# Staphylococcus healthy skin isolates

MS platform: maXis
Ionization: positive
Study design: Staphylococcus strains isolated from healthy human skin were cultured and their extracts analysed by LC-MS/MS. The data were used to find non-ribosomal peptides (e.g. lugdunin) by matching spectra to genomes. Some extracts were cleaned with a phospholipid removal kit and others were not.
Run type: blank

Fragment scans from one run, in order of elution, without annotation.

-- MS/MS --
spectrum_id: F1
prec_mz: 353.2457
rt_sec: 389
MZ | rel_int
---: | ---:
181.0835 | 100.0
237.1482 | 48.8
307.0628 | 43.9
182.0863 | 31.2
309.2131 | 21.8
235.1509 | 18.0
331.3066 | 17.7
317.0602 | 17.0
140.8856 | 16.3
253.0614 | 13.1
313.1976 | 8.3
351.0972 | 8.0
149.0622 | 7.6
239.1534 | 4.5

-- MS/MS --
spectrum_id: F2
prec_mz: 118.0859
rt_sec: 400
MZ | rel_int
---: | ---:
118.0861 | 100.0
118.0583 | 13.9
118.2082 | 3.7

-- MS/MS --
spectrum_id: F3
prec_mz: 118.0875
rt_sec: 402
MZ | rel_int
---: | ---:
118.0849 | 100.0
118.0651 | 13.5
117.9075 | 7.9
118.1678 | 3.6

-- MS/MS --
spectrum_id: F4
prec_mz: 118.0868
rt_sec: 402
MZ | rel_int
---: | ---:
118.0836 | 100.0
117.9592 | 25.5
118.0603 | 21.3
118.5331 | 8.1

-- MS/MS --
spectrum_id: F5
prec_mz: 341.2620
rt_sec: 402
MZ | rel_int
---: | ---:
341.2658 | 100.0
285.2131 | 16.1
210.9483 | 13.1
287.0663 | 11.2
244.1705 | 10.8
245.2348 | 10.8
275.1050 | 10.4
306.2514 | 9.4
286.1911 | 8.4
95.0864 | 8.0
207.1153 | 7.8
302.0221 | 5.9

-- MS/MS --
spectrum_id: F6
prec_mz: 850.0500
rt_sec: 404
MZ | rel_int
---: | ---:
807.9992 | 100.0
850.0410 | 33.5
675.9852 | 15.6
175.9892 | 12.3
207.0000 | 9.7
809.0201 | 9.1
810.0189 | 9.1
277.9252 | 8.0
352.9501 | 7.7
229.9225 | 7.3
807.9103 | 6.7
444.8470 | 6.6
543.9742 | 6.5
368.7169 | 6.3
474.9030 | 6.3
807.7779 | 6.3
269.9392 | 6.0
471.9551 | 6.0
318.9245 | 5.9
479.9837 | 5.7
560.1710 | 5.6
216.9581 | 5.4
300.9279 | 5.4
808.9740 | 5.4
543.9201 | 5.3
829.1579 | 5.3
348.9751 | 5.0
435.9562 | 4.9
347.9887 | 4.7
655.9654 | 4.7
696.0087 | 4.4
404.9059 | 4.3
228.9171 | 4.1
500.9933 | 4.1
317.9330 | 4.0
807.8464 | 4.0

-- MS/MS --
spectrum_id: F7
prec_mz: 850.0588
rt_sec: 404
MZ | rel_int
---: | ---:
808.0070 | 100.0
850.0658 | 50.0
809.0104 | 38.4
543.9468 | 23.4
675.9664 | 20.1
810.0001 | 17.3
175.9737 | 15.7
436.9472 | 15.0
344.9524 | 14.4
656.0465 | 14.2
608.1364 | 13.4
655.9977 | 13.4
322.2345 | 13.1
431.9587 | 13.1
241.9702 | 12.6
434.1878 | 12.6
404.9231 | 12.4
480.3929 | 12.4
584.9612 | 12.4
370.9758 | 11.9
340.9257 | 11.6
811.0303 | 11.6
429.9558 | 11.1
332.0048 | 10.8
227.9195 | 10.3
684.4501 | 10.3
360.9203 | 10.1
807.8224 | 10.1
411.9499 | 9.8
615.9306 | 9.8
656.9951 | 9.8
411.9072 | 9.5
297.9224 | 9.0
655.9612 | 8.8
846.5851 | 8.8
285.8440 | 8.2

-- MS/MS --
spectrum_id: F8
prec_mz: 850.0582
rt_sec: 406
MZ | rel_int
---: | ---:
808.0012 | 100.0
808.9840 | 19.8
675.9899 | 14.3
695.9955 | 13.9
229.9203 | 13.0
655.9884 | 12.2
236.9491 | 11.6
245.9314 | 11.0
175.9917 | 10.3
299.2585 | 10.3
675.9495 | 9.1
543.9796 | 9.0
329.9638 | 8.8
529.4294 | 8.8
319.9328 | 8.0
807.9182 | 8.0
384.3313 | 7.4
541.9828 | 6.9
563.9556 | 6.9
676.0649 | 6.9
469.8118 | 6.5
583.9861 | 6.5
730.5479 | 6.5
299.9272 | 6.3
543.8768 | 5.7
805.8900 | 5.7
807.7961 | 5.1
807.8478 | 4.8
284.8749 | 4.6
434.9225 | 4.6
636.7478 | 3.2
656.4763 | 3.0
288.9283 | 2.9
359.9515 | 2.9
676.9753 | 2.9

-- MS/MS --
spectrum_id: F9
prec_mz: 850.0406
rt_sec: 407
MZ | rel_int
---: | ---:
807.9871 | 100.0
850.0424 | 84.0
808.9951 | 43.7
808.9239 | 27.5
423.9930 | 23.3
543.9700 | 18.3
655.9881 | 17.0
675.9390 | 16.7
379.9214 | 15.4
460.9573 | 15.2
675.9796 | 14.1
359.0256 | 13.9
371.2082 | 13.6
339.9254 | 13.1
351.2436 | 12.8
563.9788 | 12.8
268.0037 | 12.3
583.7949 | 12.3
808.8392 | 12.3
470.3054 | 11.5
541.9632 | 11.0
319.9257 | 10.2
431.9451 | 10.2
299.9236 | 9.9
287.9933 | 9.7
474.9285 | 9.7
586.7147 | 9.4
297.9395 | 9.2
524.4550 | 9.2
536.1274 | 9.2
309.1262 | 8.9
246.9307 | 8.6
317.9207 | 8.6
564.9514 | 8.6
675.8947 | 8.6
405.8399 | 8.1

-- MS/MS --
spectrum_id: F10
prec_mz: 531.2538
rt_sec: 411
MZ | rel_int
---: | ---:
531.2609 | 100.0
375.1677 | 32.9
487.2794 | 26.4
376.1809 | 11.6
263.0422 | 11.5
488.2930 | 11.1
321.2309 | 10.3
515.1829 | 9.7
431.2436 | 9.5
487.2184 | 6.1
311.2646 | 5.0
217.1306 | 4.8
377.1893 | 4.7
489.3257 | 4.2
264.0494 | 3.5

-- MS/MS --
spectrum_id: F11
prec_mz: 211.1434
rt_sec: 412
MZ | rel_int
---: | ---:
211.1470 | 100.0
183.1158 | 14.6
165.1331 | 12.0
195.1199 | 10.0
86.0960 | 9.6
194.1205 | 5.0

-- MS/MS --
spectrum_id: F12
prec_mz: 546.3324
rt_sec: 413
MZ | rel_int
---: | ---:
375.1711 | 100.0
487.2958 | 93.0
319.1099 | 67.3
263.0453 | 61.4
431.2336 | 56.9
488.2959 | 38.9
376.1704 | 30.1
264.0472 | 13.0
432.2327 | 12.6
489.3008 | 6.6
337.1237 | 6.5
320.1082 | 6.2
243.0753 | 4.2
262.9789 | 4.2
488.2272 | 3.9
333.9368 | 3.7
546.3342 | 3.4
487.3887 | 3.3
393.0258 | 3.3
506.3292 | 3.1
488.0230 | 3.0
321.1126 | 2.9
487.1338 | 2.9
544.3363 | 2.7
427.3034 | 2.6
302.1473 | 2.6
509.2979 | 2.6
319.0381 | 2.5
370.0790 | 2.5
487.0967 | 2.5
320.0410 | 2.3
150.0114 | 2.2
245.0395 | 2.1
375.4540 | 2.0
394.1606 | 2.0
449.2681 | 1.9
